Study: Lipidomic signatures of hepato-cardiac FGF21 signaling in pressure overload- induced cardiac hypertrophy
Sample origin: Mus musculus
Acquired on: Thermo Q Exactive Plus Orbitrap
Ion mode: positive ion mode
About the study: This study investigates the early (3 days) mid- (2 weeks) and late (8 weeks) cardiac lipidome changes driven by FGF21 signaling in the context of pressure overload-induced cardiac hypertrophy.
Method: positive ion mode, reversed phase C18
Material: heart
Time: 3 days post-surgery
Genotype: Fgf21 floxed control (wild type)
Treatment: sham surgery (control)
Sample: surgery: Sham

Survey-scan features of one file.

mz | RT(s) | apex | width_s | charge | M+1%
295.2262 | 48 | 1.1e5 | 11 | - | -
297.2418 | 48 | 1.1e5 | 37 | - | -
358.2945 | 50 | 8.3e5 | 7 | - | -
420.3102 | 50 | 3.7e5 | 13 | - | -
454.3884 | 50 | 3.0e5 | 9 | 1 | 27
400.2685 | 50 | 1.7e5 | 9 | - | -
294.2421 | 50 | 1.2e5 | 17 | - | -
414.3206 | 52 | 1.9e6 | 7 | 1 | 24
163.0751 | 52 | 6.0e5 | 7 | - | -
408.3464 | 52 | 5.7e5 | 7 | - | -
230.2474 | 52 | 5.3e5 | 7 | - | -
388.2114 | 52 | 4.9e5 | 7 | - | -
321.2417 | 52 | 3.9e5 | 7 | - | -
382.2946 | 52 | 2.9e5 | 9 | - | -
500.3607 | 52 | 2.7e5 | 7 | - | -
319.2262 | 52 | 2.4e5 | 7 | - | -
402.2265 | 52 | 1.7e5 | 5 | - | -
366.2995 | 52 | 1.3e5 | 9 | - | -
256.2629 | 52 | 1.2e5 | 11 | - | -
402.3203 | 52 | 1.1e5 | 9 | - | -
304.2843 | 52 | 9.1e4 | 11 | - | -
347.2255 | 52 | 7.6e4 | 7 | - | -
406.3307 | 52 | 7.6e4 | 7 | - | -
293.1741 | 52 | 6.9e4 | 15 | - | -
578.0387 | 53 | 1.2e6 | 7 | 3 | 108
866.5547 | 53 | 7.1e5 | 7 | 2 | 105
433.7808 | 53 | 3.5e5 | 5 | - | -
518.3236 | 53 | 3.4e5 | 7 | - | -
456.3339 | 53 | 2.8e5 | 9 | - | -
464.3363 | 53 | 2.3e5 | 11 | - | -
704.5148 | 53 | 2.2e5 | 7 | - | -
748.5408 | 53 | 1.7e5 | 7 | - | -
298.2007 | 53 | 1.1e5 | 7 | - | -
366.2917 | 53 | 7.1e4 | 11 | - | -
280.2628 | 55 | 7.6e5 | 7 | - | -
296.2577 | 55 | 4.4e5 | 9 | - | -
343.3310 | 55 | 4.0e5 | 7 | - | -
436.3050 | 55 | 3.4e5 | 17 | - | -
384.3100 | 55 | 3.2e5 | 11 | - | -
616.4626 | 55 | 3.2e5 | 7 | - | -
256.2992 | 55 | 2.6e5 | 6 | - | -
660.4886 | 55 | 2.4e5 | 9 | - | -
383.3623 | 55 | 1.9e5 | 7 | - | -
269.2468 | 55 | 1.6e5 | 9 | - | -
327.2524 | 55 | 1.1e5 | 21 | - | -
318.3148 | 55 | 9.5e4 | 17 | - | -
404.3359 | 55 | 7.8e4 | 15 | - | -
510.2822 | 57 | 1.3e6 | 8 | 1 | 24
374.3406 | 57 | 1.2e6 | 8 | - | -
300.2889 | 57 | 1.0e6 | 8 | - | -
205.0856 | 57 | 6.9e5 | 6 | - | -
444.3077 | 57 | 5.2e5 | 7 | - | -
484.3836 | 57 | 4.7e5 | 10 | - | -
300.3254 | 57 | 4.6e5 | 6 | - | -
528.4099 | 57 | 4.6e5 | 8 | - | -
298.2733 | 57 | 4.5e5 | 11 | - | -
572.4358 | 57 | 3.5e5 | 9 | - | -
376.3563 | 57 | 2.8e5 | 10 | - | -
390.3207 | 57 | 1.9e5 | 16 | - | -
298.1856 | 57 | 7.3e4 | 270 | - | -
410.3255 | 57 | 6.8e4 | 16 | - | -
172.1523 | 57 | 6.7e4 | 273 | - | -
418.3518 | 59 | 1.4e6 | 10 | 1 | 24
425.7738 | 59 | 1.2e6 | 6 | - | -
355.2833 | 59 | 8.8e5 | 8 | 1 | 23
494.3233 | 59 | 7.8e5 | 8 | - | -
440.3573 | 59 | 7.8e5 | 8 | - | -
314.3046 | 59 | 6.8e5 | 6 | - | -
444.3312 | 59 | 5.2e5 | 6 | - | -
432.3673 | 59 | 5.1e5 | 13 | - | -
395.2761 | 59 | 4.9e5 | 6 | - | -
417.3319 | 59 | 3.7e5 | 6 | - | -
466.3519 | 59 | 2.6e5 | 8 | - | -
400.3047 | 59 | 2.3e5 | 11 | - | -
195.1224 | 59 | 1.9e5 | 23 | - | -
385.2728 | 59 | 1.9e5 | 11 | - | -
428.3361 | 59 | 1.7e5 | 10 | - | -
184.0731 | 59 | 1.7e5 | 8 | - | -
474.4144 | 59 | 1.6e5 | 9 | - | -
200.2005 | 59 | 1.3e5 | 8 | - | -
357.2990 | 59 | 1.2e5 | 9 | - | -
279.2313 | 59 | 1.0e5 | 19 | - | -
346.3461 | 59 | 7.9e4 | 16 | - | -
570.3546 | 61 | 1.4e6 | 6 | 1 | 31
502.2920 | 61 | 1.2e6 | 6 | - | -
722.5039 | 61 | 1.1e6 | 6 | - | -
396.3314 | 61 | 6.0e5 | 6 | - | -
352.3047 | 61 | 4.4e5 | 8 | - | -
380.3359 | 61 | 3.0e5 | 8 | - | -
242.2836 | 61 | 2.7e5 | 10 | - | -
588.3136 | 61 | 2.0e5 | 7 | - | -
542.4258 | 61 | 1.7e5 | 15 | - | -
498.3994 | 61 | 1.6e5 | 14 | - | -
482.4194 | 61 | 1.3e5 | 10 | - | -
422.3831 | 61 | 1.3e5 | 19 | - | -
678.4776 | 63 | 1.7e6 | 7 | 1 | 36
504.8259 | 63 | 3.0e5 | 7 | - | -
336.3090 | 63 | 1.8e5 | 11 | - | -
372.3461 | 63 | 1.4e5 | 12 | - | -
339.2880 | 63 | 1.1e5 | 9 | - | -
